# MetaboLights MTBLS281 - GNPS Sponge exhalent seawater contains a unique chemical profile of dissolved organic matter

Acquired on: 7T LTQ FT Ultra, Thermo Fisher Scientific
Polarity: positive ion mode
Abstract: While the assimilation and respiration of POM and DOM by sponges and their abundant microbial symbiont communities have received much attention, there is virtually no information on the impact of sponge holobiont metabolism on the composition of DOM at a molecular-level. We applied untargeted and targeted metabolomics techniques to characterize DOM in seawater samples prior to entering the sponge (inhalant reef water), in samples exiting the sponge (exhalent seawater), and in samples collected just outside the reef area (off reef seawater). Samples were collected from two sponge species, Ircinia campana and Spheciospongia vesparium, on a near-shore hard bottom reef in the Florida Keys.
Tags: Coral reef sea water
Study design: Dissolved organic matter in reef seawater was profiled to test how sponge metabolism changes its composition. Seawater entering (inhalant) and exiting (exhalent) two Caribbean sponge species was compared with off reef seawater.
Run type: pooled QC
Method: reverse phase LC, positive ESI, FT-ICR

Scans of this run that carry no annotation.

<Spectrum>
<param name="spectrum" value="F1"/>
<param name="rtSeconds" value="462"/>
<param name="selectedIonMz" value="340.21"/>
<mzs>135.009 137.116 157.950 175.065 188.961 196.151 205.176 215.249 222.159 224.219 225.266 240.092 244.293 252.235 261.080 262.138 264.119 267.259 272.316 278.175 279.158 280.264 281.287 282.183 286.015 294.154 295.277 296.179 297.090 304.212 305.071 308.143 309.941 312.161 321.993 323.088</mzs>
<intensities>0.02 0.02 0.02 0.03 0.03 0.03 0.03 0.02 0.02 0.02 0.07 0.02 0.02 0.08 0.02 0.02 0.44 0.03 0.03 0.05 0.04 0.04 0.03 0.50 0.04 0.20 0.09 0.17 0.04 0.22 0.03 0.05 0.02 0.05 1.00 0.17</intensities>
</Spectrum>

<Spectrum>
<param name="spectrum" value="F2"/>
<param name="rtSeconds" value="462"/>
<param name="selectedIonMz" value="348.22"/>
<mzs>134.020 146.935 148.049 151.924 160.953 207.236 217.133 220.174 221.163 230.265 240.183 242.174 244.069 261.149 275.193 284.166 284.707 286.281 288.265 290.136 302.037 303.246 304.038 305.230 306.890 312.329 313.207 316.159 317.011 320.088 329.117 330.064 331.161 339.785 342.729 348.224</mzs>
<intensities>0.04 0.03 0.02 0.02 0.02 0.02 0.02 0.02 0.02 0.02 0.02 0.04 0.03 0.02 0.03 0.03 0.03 0.09 0.07 0.06 0.09 0.12 0.18 0.13 0.02 0.06 0.06 0.07 0.03 0.08 0.04 1.00 0.46 0.04 0.03 0.19</intensities>
</Spectrum>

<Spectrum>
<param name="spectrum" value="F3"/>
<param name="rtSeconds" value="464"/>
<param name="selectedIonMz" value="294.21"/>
<mzs>109.997 159.048 162.173 164.120 178.098 180.141 187.195 189.951 195.954 205.133 208.204 218.973 222.145 224.073 230.042 231.971 233.066 234.009 234.792 236.000 248.032 249.151 250.120 251.144 252.048 258.137 259.028 262.239 263.136 264.056 275.317 276.070 277.094 279.081 285.164 285.855</mzs>
<intensities>0.02 0.03 0.03 0.04 0.02 0.02 0.01 0.01 0.01 0.01 0.01 0.02 0.01 0.02 0.02 0.02 0.02 0.09 0.03 0.07 0.12 0.06 0.06 0.04 0.03 0.09 0.05 0.03 0.01 0.02 0.03 1.00 0.17 0.03 0.05 0.01</intensities>
</Spectrum>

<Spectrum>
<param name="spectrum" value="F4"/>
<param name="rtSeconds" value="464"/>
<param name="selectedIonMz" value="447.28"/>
<mzs>235.061 266.079 284.826 306.118 307.331 344.233 346.149 356.866 359.019 366.207 370.823 375.270 383.039 384.242 385.272 385.855 386.355 399.001 400.195 401.032 402.071 403.284 404.160 411.092 412.198 416.100 416.869 419.392 420.150 424.191 425.173 428.360 429.070 430.126 431.153 437.432</mzs>
<intensities>0.02 0.04 0.05 0.03 0.07 0.05 0.03 0.05 0.03 0.06 0.07 0.05 0.05 0.05 0.14 0.03 0.05 0.05 0.04 0.11 0.16 0.24 0.09 0.08 0.17 0.07 0.05 0.05 0.08 0.03 0.05 0.12 1.00 0.77 0.03 0.04</intensities>
</Spectrum>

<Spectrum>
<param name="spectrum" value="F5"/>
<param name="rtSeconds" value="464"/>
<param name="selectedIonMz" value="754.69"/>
<mzs>229.196 254.283 284.126 332.199 346.124 367.201 434.197 506.725 516.313 517.342 525.108 544.223 579.083 591.312 607.868 640.971 673.865 674.530 685.977 690.211 692.227 692.971 695.524 700.246 702.149 708.342 709.386 710.305 711.313 719.062 732.701 736.029 736.777</mzs>
<intensities>0.03 0.07 0.05 0.11 0.02 0.07 0.08 0.03 0.23 0.09 0.04 0.08 0.02 0.07 0.08 0.22 0.06 0.04 0.12 0.03 0.09 0.09 0.13 0.11 0.09 0.08 0.18 0.19 0.13 0.21 0.10 0.70 1.00</intensities>
</Spectrum>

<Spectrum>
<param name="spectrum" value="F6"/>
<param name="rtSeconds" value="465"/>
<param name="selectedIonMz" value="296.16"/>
<mzs>161.002 162.032 163.091 172.151 181.934 184.891 190.088 194.057 196.208 202.770 205.846 208.107 209.043 218.166 222.229 234.228 236.166 240.229 241.032 250.211 251.070 254.064 259.036 260.217 261.218 263.083 264.117 265.183 267.214 268.190 275.070 277.185 278.060 279.099 280.156 280.974</mzs>
<intensities>0.03 0.82 0.06 0.02 0.02 0.04 0.05 0.05 0.06 0.02 0.03 0.04 0.05 0.05 0.02 0.03 0.20 0.02 0.02 0.18 0.03 0.04 0.03 0.05 0.02 0.04 0.07 0.03 0.02 0.02 0.02 0.18 1.00 0.13 0.02 0.02</intensities>
</Spectrum>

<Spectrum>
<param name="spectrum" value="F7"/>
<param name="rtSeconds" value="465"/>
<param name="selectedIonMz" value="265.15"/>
<mzs>163.171 177.170 179.982 181.185 183.176 191.067 193.043 195.072 201.012 203.216 205.106 206.232 207.150 214.133 219.204 220.269 221.178 222.130 222.848 229.130 233.205 234.809 236.856 247.032 247.901</mzs>
<intensities>0.01 0.02 0.03 0.08 0.04 0.02 0.02 0.02 0.02 0.02 0.05 0.03 0.02 0.02 0.07 0.02 0.05 0.02 0.09 0.06 0.02 0.02 0.05 1.00 0.19</intensities>
</Spectrum>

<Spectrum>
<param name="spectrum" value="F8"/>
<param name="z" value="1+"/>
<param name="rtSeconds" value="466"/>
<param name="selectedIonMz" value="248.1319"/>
<mzs>91.072 95.116 130.110 134.045 135.896 137.176 148.115 148.977 155.166 159.001 161.150 162.068 167.092 175.168 178.093 179.182 184.000 185.099 186.942 188.129 191.996 198.151 201.109 202.077 203.122 204.029 205.143 205.861 218.249 219.089 226.969 229.147 230.013 231.185 233.155 236.863</mzs>
<intensities>0.02 0.01 0.01 0.04 0.02 0.03 0.02 0.02 0.03 0.01 0.04 0.03 0.04 0.01 0.03 0.04 0.06 0.02 0.08 0.04 0.05 0.17 0.03 0.43 0.07 0.11 0.02 0.04 0.05 0.03 0.02 0.17 1.00 0.05 0.03 0.02</intensities>
</Spectrum>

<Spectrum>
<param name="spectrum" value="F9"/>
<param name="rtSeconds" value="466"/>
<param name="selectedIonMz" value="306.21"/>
<mzs>134.090 137.936 150.157 178.092 182.083 187.980 189.135 191.010 193.095 195.018 203.082 205.140 213.985 215.144 220.092 221.202 224.976 229.911 232.200 242.149 244.157 246.020 246.859 248.000 260.100 261.033 262.269 263.236 264.245 270.069 271.131 275.069 287.045 288.124 289.080 297.701</mzs>
<intensities>0.03 0.02 0.03 0.03 0.03 0.03 0.04 0.03 0.02 0.03 0.02 0.03 0.03 0.06 0.03 0.04 0.03 0.04 0.13 0.03 0.06 0.05 0.05 0.05 0.25 0.08 0.17 0.05 0.03 0.16 0.04 0.08 0.03 1.00 0.59 0.03</intensities>
</Spectrum>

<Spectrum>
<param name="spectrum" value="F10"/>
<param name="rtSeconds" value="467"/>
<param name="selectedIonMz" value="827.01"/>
<mzs>378.354 382.923 402.491 450.256 627.170 631.379 666.917 700.348 728.863 754.745 767.708 768.333 791.388 797.848 808.162 809.020</mzs>
<intensities>0.43 0.23 0.21 0.24 0.22 0.22 0.06 0.37 0.11 0.40 0.51 0.04 0.10 0.38 0.81 1.00</intensities>
</Spectrum>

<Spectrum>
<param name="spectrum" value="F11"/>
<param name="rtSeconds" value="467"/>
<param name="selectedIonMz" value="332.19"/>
<mzs>145.041 163.063 184.791 190.015 214.166 216.259 224.187 228.167 243.259 244.066 246.299 249.925 260.905 268.182 269.156 270.211 271.951 273.108 274.124 286.036 287.126 288.141 289.221 290.212 292.093 296.278 296.968 300.156 303.282 304.117 305.015 312.002 314.088 315.080 316.836 323.113</mzs>
<intensities>0.03 0.03 0.04 0.04 0.05 0.04 0.05 0.03 0.04 0.06 0.05 0.04 0.04 0.06 0.04 0.05 0.08 0.05 0.03 0.17 0.20 0.26 0.10 0.06 0.03 0.08 0.09 0.05 0.04 0.15 0.06 0.03 1.00 0.25 0.04 0.08</intensities>
</Spectrum>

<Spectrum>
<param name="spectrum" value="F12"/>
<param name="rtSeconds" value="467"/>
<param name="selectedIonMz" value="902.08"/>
<mzs>252.946 426.249 448.377 456.174 498.835 518.460 635.999 674.363 768.333 771.450 802.425 802.966 820.139 839.198 839.722 856.512 857.204 864.815 883.275</mzs>
<intensities>0.11 0.24 0.22 0.46 0.20 0.90 0.52 0.54 0.04 0.46 0.51 0.13 0.14 0.11 0.11 0.41 0.18 0.27 1.00</intensities>
</Spectrum>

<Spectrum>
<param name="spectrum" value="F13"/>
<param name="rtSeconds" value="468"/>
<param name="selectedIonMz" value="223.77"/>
<mzs>85.030 88.977 92.886 102.994 123.105 125.103 126.068 128.084 129.979 130.990 134.066 138.068 139.092 148.023 149.087 150.035 151.131 156.142 161.145 162.091 163.196 164.050 165.119 166.166 177.088 178.172 179.117 180.141 181.101 182.057 191.880 195.982 205.053 206.049 207.161 212.049</mzs>
<intensities>0.02 0.05 0.03 0.06 0.03 0.05 0.05 0.19 0.04 0.03 0.04 0.05 0.02 0.09 0.04 0.06 0.09 0.03 0.04 0.06 0.04 0.04 0.09 0.02 0.26 0.10 0.13 0.10 0.04 0.04 0.04 0.10 0.64 1.00 0.11 0.06</intensities>
</Spectrum>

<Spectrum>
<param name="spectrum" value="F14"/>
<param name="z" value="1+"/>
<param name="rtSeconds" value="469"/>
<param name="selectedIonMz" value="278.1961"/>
<mzs>102.891 156.046 174.099 218.003 236.104 250.223 260.107 261.100</mzs>
<intensities>0.02 0.06 1.00 0.02 0.19 0.01 0.10 0.01</intensities>
</Spectrum>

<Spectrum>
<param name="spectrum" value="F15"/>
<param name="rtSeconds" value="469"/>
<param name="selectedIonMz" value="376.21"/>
<mzs>136.127 174.818 177.138 192.234 249.122 262.192 263.177 266.105 268.106 269.878 276.030 286.089 287.278 288.268 301.204 302.073 312.117 313.091 314.233 315.121 316.256 317.087 322.973 329.112 330.231 331.181 332.166 333.125 340.236 340.796 343.958 348.321 357.074 358.172 359.265 376.214</mzs>
<intensities>0.01 0.01 0.02 0.02 0.02 0.01 0.02 0.02 0.01 0.01 0.03 0.04 0.02 0.01 0.02 0.01 0.01 0.04 0.23 0.09 0.02 0.02 0.01 0.03 0.10 0.06 0.08 0.03 0.04 0.02 0.03 0.05 0.04 1.00 0.23 0.43</intensities>
</Spectrum>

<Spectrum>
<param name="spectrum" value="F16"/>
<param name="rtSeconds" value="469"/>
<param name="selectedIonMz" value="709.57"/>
<mzs>251.029 262.038 290.223 308.060 314.195 370.254 374.951 431.407 439.650 467.195 479.298 501.221 512.072 514.944 527.617 530.371 546.868 551.956 571.704 591.558 593.163 608.921 629.057 636.219 646.947 654.980 655.700 665.516 673.242 674.432 678.191 679.241 682.555 691.254 692.203 696.810</mzs>
<intensities>0.07 0.05 0.12 0.11 0.06 0.10 0.06 0.07 0.20 0.06 0.05 0.09 0.08 0.04 0.05 0.06 0.06 0.07 0.07 0.04 0.05 0.04 0.09 0.04 0.06 0.10 0.08 0.14 0.25 0.19 0.14 0.28 0.17 1.00 0.45 0.19</intensities>
</Spectrum>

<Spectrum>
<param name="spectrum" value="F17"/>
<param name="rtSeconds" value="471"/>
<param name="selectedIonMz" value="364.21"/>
<mzs>164.212 231.161 235.296 240.181 246.220 260.190 266.250 273.192 274.196 276.288 284.123 291.143 296.246 300.224 301.251 302.320 303.216 304.191 305.333 308.246 314.062 317.265 318.165 319.208 320.202 321.134 328.163 329.024 332.188 333.285 336.211 345.288 346.198 347.118 349.901 355.247</mzs>
<intensities>0.03 0.02 0.02 0.05 0.02 0.06 0.02 0.04 0.02 0.05 0.04 0.06 0.03 0.07 0.03 0.12 0.03 0.12 0.08 0.02 0.02 0.05 0.27 0.15 0.16 0.06 0.07 0.06 0.20 0.03 0.04 0.11 1.00 0.47 0.02 0.05</intensities>
</Spectrum>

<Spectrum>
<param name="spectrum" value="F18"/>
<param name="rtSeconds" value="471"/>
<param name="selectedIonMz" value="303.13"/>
<mzs>149.121 150.142 190.237 199.015 210.094 214.053 217.191 223.271 225.219 229.184 230.186 239.161 239.929 241.077 242.304 243.098 244.011 246.153 248.784 256.239 257.227 258.224 259.063 260.159 262.189 266.940 271.070 273.066 274.160 274.991 280.165 284.063 285.072 286.087 287.028 294.007</mzs>
<intensities>0.03 0.02 0.02 0.03 0.02 0.04 0.02 0.03 0.07 0.05 0.02 0.02 0.02 0.16 0.02 0.12 0.02 0.03 0.04 0.07 0.10 0.07 0.15 0.10 0.04 0.09 0.06 0.03 0.05 0.06 0.03 0.12 1.00 0.30 0.03 0.06</intensities>
</Spectrum>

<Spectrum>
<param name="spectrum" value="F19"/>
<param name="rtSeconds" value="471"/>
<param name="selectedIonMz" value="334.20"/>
<mzs>156.116 156.961 159.836 181.168 190.245 192.181 204.187 205.097 206.246 218.023 221.134 230.176 230.959 244.205 245.068 246.038 248.054 260.084 262.125 270.092 271.230 272.249 272.960 274.296 287.282 288.124 289.026 290.097 298.170 299.120 302.226 306.170 316.082 317.202 321.274 324.724</mzs>
<intensities>0.03 0.04 0.02 0.04 0.04 0.03 0.03 0.12 0.02 0.04 0.03 0.04 0.05 0.03 0.02 0.04 0.03 0.04 0.09 0.07 0.03 0.10 0.03 0.10 0.03 0.26 0.10 0.14 0.17 0.12 0.07 0.05 1.00 0.42 0.04 0.08</intensities>
</Spectrum>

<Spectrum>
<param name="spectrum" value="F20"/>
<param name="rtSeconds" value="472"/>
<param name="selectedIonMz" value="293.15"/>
<mzs>147.145 165.071 176.960 178.007 180.151 190.015 192.064 193.213 194.164 207.163 208.256 219.258 220.252 221.165 231.169 234.150 246.212 247.078 248.131 248.756 249.256 255.037 258.074 263.131 264.239 265.181 271.167 271.733 274.322 275.135 276.169 276.846</mzs>
<intensities>0.02 0.01 0.06 0.01 0.02 0.02 0.02 0.01 0.01 0.01 0.01 0.03 0.03 0.02 0.09 0.02 0.03 0.11 0.06 0.02 0.08 0.01 0.01 0.03 0.02 0.04 0.02 0.03 0.08 1.00 0.12 0.02</intensities>
</Spectrum>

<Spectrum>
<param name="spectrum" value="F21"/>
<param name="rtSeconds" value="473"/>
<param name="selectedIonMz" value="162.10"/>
<mzs>118.993 119.919 136.963 137.923 146.927</mzs>
<intensities>0.30 1.00 0.04 0.04 0.01</intensities>
</Spectrum>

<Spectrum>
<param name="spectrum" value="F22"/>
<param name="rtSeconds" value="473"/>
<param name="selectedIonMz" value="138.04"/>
<mzs>95.000 96.042 109.982 110.952 117.050 119.982 136.083</mzs>
<intensities>0.06 1.00 0.55 0.09 0.12 0.88 0.05</intensities>
</Spectrum>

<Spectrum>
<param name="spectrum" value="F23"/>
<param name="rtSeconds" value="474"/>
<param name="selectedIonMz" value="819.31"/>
<mzs>292.204 367.000 435.455 463.122 499.083 513.874 526.197 581.199 584.214 619.120 638.676 641.201 701.113 737.968 738.515 755.100 775.309 778.723 782.955 784.285 788.766 791.250 800.250 801.191 802.116</mzs>
<intensities>0.09 0.01 0.12 0.06 0.03 0.07 0.09 0.08 0.20 0.08 0.16 0.09 0.10 0.07 0.24 0.14 0.15 0.23 0.16 0.09 0.39 0.03 0.03 1.00 0.15</intensities>
</Spectrum>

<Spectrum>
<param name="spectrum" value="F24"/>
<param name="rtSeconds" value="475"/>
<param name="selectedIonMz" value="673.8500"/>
<mzs>279.181 334.333 351.957 355.162 360.879 382.287 397.451 433.867 437.987 481.574 499.076 512.808 528.152 536.308 538.029 558.184 599.480 611.476 613.416 620.245 624.112 628.659 629.236 630.178 632.454 637.647 638.158 638.827 642.835 646.538 651.600 654.770 655.359 656.222 657.175 660.257</mzs>
<intensities>0.11 0.08 0.26 0.12 0.06 0.10 0.08 0.13 0.13 0.08 0.09 0.15 0.12 0.25 0.07 0.14 0.08 0.18 0.17 0.28 0.07 0.08 0.11 0.34 0.07 0.62 0.28 0.09 0.19 0.06 0.17 0.46 0.95 1.00 0.25 0.09</intensities>
</Spectrum>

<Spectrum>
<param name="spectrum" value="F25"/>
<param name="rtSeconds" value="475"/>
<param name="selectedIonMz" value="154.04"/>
<mzs>56.083 69.942 80.947 94.113 95.000 108.051 109.084 112.087 112.961 122.083 125.895 135.902 137.000</mzs>
<intensities>0.02 0.07 0.05 0.09 0.02 0.09 0.07 0.55 0.11 0.02 0.63 1.00 0.02</intensities>
</Spectrum>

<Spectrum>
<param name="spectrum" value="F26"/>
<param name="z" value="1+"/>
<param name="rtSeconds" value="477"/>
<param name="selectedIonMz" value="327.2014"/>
<mzs>131.152 132.964 159.173 163.046 177.031 195.129 197.207 211.940 221.061 223.114 239.106 242.165 246.172 250.132 254.907 256.261 258.304 263.222 265.164 267.178 268.111 269.236 270.237 281.192 282.124 283.089 284.176 291.171 299.284 308.305 309.093 310.081 311.151</mzs>
<intensities>0.01 1.00 0.01 0.01 0.50 0.03 0.02 0.01 0.24 0.02 0.23 0.01 0.03 0.02 0.01 0.02 0.02 0.02 0.03 0.01 0.03 0.03 0.02 0.23 0.02 0.19 0.02 0.05 0.03 0.05 0.62 0.25 0.02</intensities>
</Spectrum>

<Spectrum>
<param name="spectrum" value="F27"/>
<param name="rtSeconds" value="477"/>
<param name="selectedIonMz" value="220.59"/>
<mzs>82.895 83.958 94.959 97.014 123.079 123.865 137.040 140.984 145.116 149.060 151.001 153.055 157.044 161.038 162.020 163.100 164.080 165.078 166.176 174.139 175.048 175.841 177.097 178.178 181.188 186.928 191.158 192.090 193.056 195.002 202.039 203.050 203.979 205.192 206.115 211.058</mzs>
<intensities>0.08 0.03 0.14 0.04 0.03 0.06 0.63 0.04 0.02 0.03 0.07 0.04 0.08 0.06 0.09 0.10 0.04 0.04 0.04 0.14 0.08 0.08 0.15 0.22 0.04 0.04 0.07 0.12 0.11 0.02 0.67 1.00 0.08 0.21 0.10 0.06</intensities>
</Spectrum>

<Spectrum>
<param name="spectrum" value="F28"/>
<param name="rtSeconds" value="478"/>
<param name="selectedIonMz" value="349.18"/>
<mzs>120.866 176.048 194.094 203.227 222.889 236.157 252.222 258.212 259.312 260.123 260.713 263.110 269.985 276.248 277.123 283.202 285.030 288.120 288.804 291.248 292.100 303.045 304.188 305.234 306.104 307.351 311.016 312.320 313.130 316.970 317.967 319.187 320.160 330.244 331.156 332.131</mzs>
<intensities>0.03 0.03 0.03 0.03 0.05 0.04 0.03 0.03 0.04 0.03 0.04 0.06 0.04 0.05 0.03 0.03 0.05 0.09 0.05 0.03 0.05 0.10 0.16 0.07 0.03 0.03 0.03 0.03 0.08 0.07 0.04 0.05 0.03 0.08 1.00 0.30</intensities>
</Spectrum>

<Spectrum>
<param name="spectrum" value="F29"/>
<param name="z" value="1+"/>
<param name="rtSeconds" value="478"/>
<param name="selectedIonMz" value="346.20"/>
<mzs>152.160 172.096 174.130 175.212 214.188 215.100 216.211 225.122 234.057 246.222 248.170 249.229 257.131 258.121 258.983 272.126 274.203 276.159 282.244 283.036 284.303 286.083 288.221 300.141 301.087 302.175 304.056 310.016 311.310 319.088 323.222 324.747 327.183 328.096 328.943 331.366</mzs>
<intensities>0.03 0.05 0.02 0.03 0.05 0.05 0.02 0.03 0.12 0.03 0.48 0.08 0.02 0.07 0.06 0.02 0.03 0.02 0.05 0.07 0.07 0.09 0.03 0.20 0.05 0.21 0.04 0.08 0.07 0.04 0.02 0.04 0.03 1.00 0.39 0.03</intensities>
</Spectrum>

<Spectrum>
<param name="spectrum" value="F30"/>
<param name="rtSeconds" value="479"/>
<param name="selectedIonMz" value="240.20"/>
<mzs>166.072 180.127 194.098 194.987 212.071 222.126 223.049 231.036</mzs>
<intensities>1.00 0.03 0.03 0.01 0.01 0.14 0.01 0.02</intensities>
</Spectrum>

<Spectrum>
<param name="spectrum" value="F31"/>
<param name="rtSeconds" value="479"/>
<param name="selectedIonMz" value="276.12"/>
<mzs>83.980 116.992 144.012 146.087 148.103 152.078 159.107 160.969 176.223 184.962 190.193 197.924 203.254 204.148 206.208 212.137 214.229 216.164 217.250 218.005 220.051 225.834 230.064 231.170 232.142 232.862 239.230 240.174 244.200 246.158 247.213 248.263 250.934 258.112 259.237 268.337</mzs>
<intensities>0.02 0.02 0.03 0.02 0.05 0.02 0.04 0.02 0.03 0.03 0.07 0.02 0.01 0.03 0.03 0.01 0.04 0.06 0.06 0.03 0.07 0.02 0.14 0.04 0.12 0.02 0.02 0.07 0.04 0.03 0.04 0.17 0.04 1.00 0.09 0.03</intensities>
</Spectrum>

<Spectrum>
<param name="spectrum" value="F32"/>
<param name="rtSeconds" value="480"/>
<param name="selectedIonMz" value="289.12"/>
<mzs>189.160 216.009 227.009 228.159 228.986 229.880 231.166 233.177 242.111 243.128 244.170 245.170 245.908 247.105 253.101 260.871 270.239 271.043 271.747 272.325 274.340 280.910</mzs>
<intensities>0.01 0.02 0.04 0.06 0.01 0.02 0.02 0.01 0.01 0.05 0.02 0.08 0.03 0.01 0.14 0.02 0.02 1.00 0.02 0.02 0.02 0.03</intensities>
</Spectrum>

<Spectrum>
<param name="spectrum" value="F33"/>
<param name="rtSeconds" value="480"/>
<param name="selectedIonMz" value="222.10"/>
<mzs>73.051 87.997 98.033 99.980 101.965 105.020 120.967 122.991 124.943 130.020 131.120 139.836 144.122 148.125 152.135 162.176 163.082 165.971 171.977 180.053 181.236 187.192 188.243 189.120 190.022 194.146 195.217 203.059 203.944 204.959</mzs>
<intensities>0.01 0.11 0.01 0.02 0.02 0.03 0.02 0.04 0.01 0.08 0.06 0.01 0.01 0.41 0.06 0.03 0.05 0.04 0.05 0.06 0.01 0.01 0.02 0.01 0.03 0.04 0.02 0.12 1.00 0.07</intensities>
</Spectrum>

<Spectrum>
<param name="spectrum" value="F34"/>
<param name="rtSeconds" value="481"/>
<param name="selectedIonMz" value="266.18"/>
<mzs>98.087 111.982 125.085 125.992 129.094 138.112 139.061 159.918 161.842 169.096 178.150 180.005 190.225 198.235 201.847 203.044 204.082 206.201 208.237 216.038 220.006 221.025 222.184 223.201 228.157 230.166 234.155 248.118 249.195 257.171</mzs>
<intensities>0.01 0.01 0.02 0.03 0.01 0.02 0.03 0.02 0.02 0.03 0.06 0.03 0.05 0.01 0.02 0.04 0.03 0.03 0.01 0.13 0.13 0.03 0.09 0.02 0.01 0.07 0.24 1.00 0.05 0.09</intensities>
</Spectrum>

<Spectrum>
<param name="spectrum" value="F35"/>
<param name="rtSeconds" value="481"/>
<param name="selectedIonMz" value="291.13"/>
<mzs>150.133 161.142 177.957 179.123 201.131 202.057 203.114 204.082 214.181 216.237 218.991 226.195 227.097 230.167 230.874 232.093 236.174 243.061 244.174 244.983 246.111 247.061 248.219 249.254 254.070 255.118 258.195 259.217 261.321 262.144 263.201 268.112 268.910 272.188 273.111 274.131</mzs>
<intensities>0.02 0.17 0.02 0.04 0.03 0.04 0.04 0.04 0.02 0.02 0.02 0.02 0.02 0.05 0.06 0.06 0.04 0.02 0.05 0.12 0.12 0.33 0.04 0.02 0.03 0.05 0.02 0.05 0.08 0.05 0.08 0.05 0.03 0.19 1.00 0.11</intensities>
</Spectrum>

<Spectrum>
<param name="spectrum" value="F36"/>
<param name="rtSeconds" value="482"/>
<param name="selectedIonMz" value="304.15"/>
<mzs>162.073 173.023 177.066 188.158 190.969 201.250 204.147 213.252 216.068 217.163 230.126 231.288 232.152 233.255 237.282 241.030 242.218 242.882 244.191 245.257 258.105 259.191 260.174 261.245 267.219 269.134 272.151 274.281 275.263 276.286 277.118 285.081 286.108 287.135 290.240 294.759</mzs>
<intensities>0.02 0.02 0.03 0.02 0.02 0.03 0.04 0.03 0.03 0.02 0.05 0.03 0.04 0.02 0.02 0.04 0.03 0.03 0.08 0.10 0.76 0.10 0.18 0.02 0.02 0.03 0.06 0.04 0.03 0.03 0.03 0.05 1.00 0.38 0.02 0.02</intensities>
</Spectrum>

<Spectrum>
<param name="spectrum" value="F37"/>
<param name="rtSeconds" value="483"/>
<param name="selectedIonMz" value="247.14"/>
<mzs>118.030 120.034 130.064 158.034 160.082 166.028 172.999 174.156 175.224 186.115 187.093 188.066 200.167 201.144 201.988 203.140 205.085 216.078 219.023 228.034 229.062 230.072 232.036 237.843</mzs>
<intensities>0.02 0.02 0.02 0.01 0.02 0.01 0.01 0.01 0.01 0.02 0.04 0.02 0.01 0.04 0.02 0.07 0.04 0.01 0.08 0.04 1.00 0.14 0.06 0.06</intensities>
</Spectrum>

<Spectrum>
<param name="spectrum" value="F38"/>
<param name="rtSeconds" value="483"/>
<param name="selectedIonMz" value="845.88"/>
<mzs>273.892 311.028 442.786 486.275 515.402 589.442 590.825 601.313 602.179 604.226 625.321 629.961 654.195 661.056 747.530 766.096 773.376 777.114 783.847 788.401 800.014 801.447 809.400 810.500 826.993 828.561 836.020</mzs>
<intensities>0.03 0.05 0.03 0.32 0.06 0.05 0.08 1.00 0.07 0.08 0.06 0.11 0.03 0.12 0.02 0.06 0.03 0.08 0.22 0.21 0.12 0.42 0.17 0.01 0.70 0.09 0.20</intensities>
</Spectrum>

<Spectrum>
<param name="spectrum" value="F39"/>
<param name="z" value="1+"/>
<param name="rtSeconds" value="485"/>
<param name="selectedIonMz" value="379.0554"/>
<mzs>232.089 246.244 258.289 273.072 275.184 281.163 288.360 291.086 304.112 314.099 316.277 317.131 318.059 320.248 332.093 333.074 334.211 335.186 342.136 343.065 348.771 351.413 360.174 361.102 362.150</mzs>
<intensities>0.01 0.01 0.01 0.01 0.01 0.01 0.01 0.01 0.01 0.01 0.02 0.02 0.02 0.01 0.03 0.04 0.02 0.03 0.02 0.08 0.01 0.01 0.40 1.00 0.04</intensities>
</Spectrum>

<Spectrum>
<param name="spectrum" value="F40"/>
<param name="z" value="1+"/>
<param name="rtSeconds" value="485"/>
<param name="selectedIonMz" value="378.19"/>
<mzs>164.143 179.060 235.848 244.231 245.950 267.091 270.203 288.227 293.114 298.112 299.199 305.360 306.119 306.972 314.249 315.077 316.148 317.377 318.291 320.199 323.276 330.366 331.149 332.141 333.156 334.158 335.166 342.275 342.988 346.005 351.105 359.199 360.136 361.092 366.153 369.774</mzs>
<intensities>0.01 0.01 0.01 0.01 0.02 0.03 0.03 0.03 0.02 0.01 0.02 0.03 0.02 0.03 0.02 0.02 0.03 0.07 0.04 0.02 0.01 0.02 0.04 0.06 0.06 0.21 0.02 0.11 0.04 0.01 0.02 0.18 1.00 0.58 0.02 0.03</intensities>
</Spectrum>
